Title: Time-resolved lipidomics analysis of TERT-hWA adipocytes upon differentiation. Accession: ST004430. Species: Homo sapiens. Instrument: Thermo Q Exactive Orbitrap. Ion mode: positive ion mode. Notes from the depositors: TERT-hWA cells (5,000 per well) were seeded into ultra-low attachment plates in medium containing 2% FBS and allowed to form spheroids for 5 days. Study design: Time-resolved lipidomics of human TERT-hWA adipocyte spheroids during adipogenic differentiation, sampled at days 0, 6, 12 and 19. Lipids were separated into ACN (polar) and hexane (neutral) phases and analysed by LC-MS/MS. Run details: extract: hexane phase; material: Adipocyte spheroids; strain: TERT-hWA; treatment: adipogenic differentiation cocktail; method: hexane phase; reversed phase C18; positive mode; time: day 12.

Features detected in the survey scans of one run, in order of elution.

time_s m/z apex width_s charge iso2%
562 647.423 2.8e5 11 1 -
562 710.492 1.6e5 11 1 -
562 610.409 1.1e5 11 - -
562 715.445 1.1e5 11 - -
562 525.393 4.8e4 35 - -
562 503.410 3.7e4 35 - -
562 276.217 3.3e4 151 - -
562 385.154 2.2e4 46 - -
562 268.199 2.2e4 46 - -
565 259.123 2.6e4 68 - -
565 330.264 2.5e4 35 - -
567 640.589 4.5e4 27 - -
567 820.779 3.1e4 54 - -
570 338.342 2.6e4 43 - -
570 302.233 2.5e4 54 - -
573 310.913 3.8e4 272 - -
573 361.856 2.6e4 32 - -
575 606.788 4.4e4 366 - -
575 497.259 3.4e4 143 - -
575 358.332 3.3e4 162 - -
575 294.228 2.7e4 24 - -
575 698.792 2.4e4 24 - -
578 421.889 3.6e4 146 - -
578 311.147 3.2e4 90 - -
578 436.858 3.1e4 62 - -
578 433.366 3.0e4 16 - -
578 507.860 2.9e4 32 - -
578 260.194 2.8e4 32 - -
581 585.450 5.0e4 24 - -
581 256.851 3.6e4 51 - -
581 429.844 3.2e4 240 - -
581 391.108 3.1e4 154 - -
581 565.819 2.4e4 21 - -
583 351.100 1.4e5 275 1 -
583 383.331 4.0e4 13 - -
586 317.115 9.3e4 181 - -
586 518.429 5.8e4 38 - -
586 260.186 4.6e4 372 - -
586 295.212 3.2e4 67 - -
586 637.466 3.1e4 11 - -
586 288.254 2.5e4 19 - -
589 539.408 1.8e5 35 1 -
589 385.347 1.3e5 16 - -
589 271.033 7.7e4 186 - -
589 525.301 6.6e4 11 - -
589 326.342 3.2e4 70 - -
589 285.131 3.1e4 87 - -
589 434.781 2.9e4 84 - -
589 810.750 2.3e4 19 - -
591 555.382 5.3e4 35 - -
591 318.191 4.0e4 280 - -
591 497.831 2.6e4 111 - -
591 329.157 2.4e4 27 - -
594 562.484 1.4e5 38 1 -
594 703.548 4.1e4 19 - -
594 283.176 3.1e4 114 - -
594 278.269 2.8e4 111 - -
597 517.426 1.6e5 40 - -
597 601.444 7.9e4 19 1 -
597 580.495 6.4e4 14 - -
597 460.473 5.7e4 22 - -
597 624.521 5.4e4 16 - -
597 428.199 4.6e4 452 - -
597 495.834 4.3e4 356 - -
597 409.272 3.1e4 154 - -
597 329.230 2.7e4 32 - -
600 1070.652 3.0e5 8 1 -
600 513.301 1.8e5 8 - -
600 596.490 1.1e5 19 1 -
600 692.481 1.1e5 14 1 -
600 647.424 8.1e4 22 - -
600 664.450 5.3e4 11 - -
600 429.261 3.7e4 189 - -
600 399.179 3.3e4 181 - -
602 998.290 2.1e5 11 1 82
602 661.481 8.8e4 11 - -
602 344.105 5.0e4 356 - -
602 687.519 4.0e4 27 - -
602 380.280 3.5e4 253 - -
602 281.165 3.0e4 111 - -
602 719.855 2.9e4 73 - -
602 480.159 2.9e4 33 - -
602 381.342 2.7e4 22 - -
602 400.234 2.3e4 27 - -
605 709.582 5.0e4 19 1 -
605 348.991 3.8e4 143 - -
605 349.060 3.6e4 154 - -
605 317.305 3.2e4 32 - -
605 489.877 2.7e4 51 - -
608 808.552 1.7e5 19 1 -
608 713.534 9.0e4 24 1 -
608 569.400 6.2e4 35 - -
608 682.563 3.7e4 27 - -
608 520.439 3.5e4 41 - -
608 482.288 3.5e4 173 - -
608 688.522 3.2e4 27 - -
608 470.246 2.7e4 25 - -
610 335.126 2.9e5 288 1 -
610 554.563 2.3e5 13 1 -
610 531.487 1.9e5 16 1 -
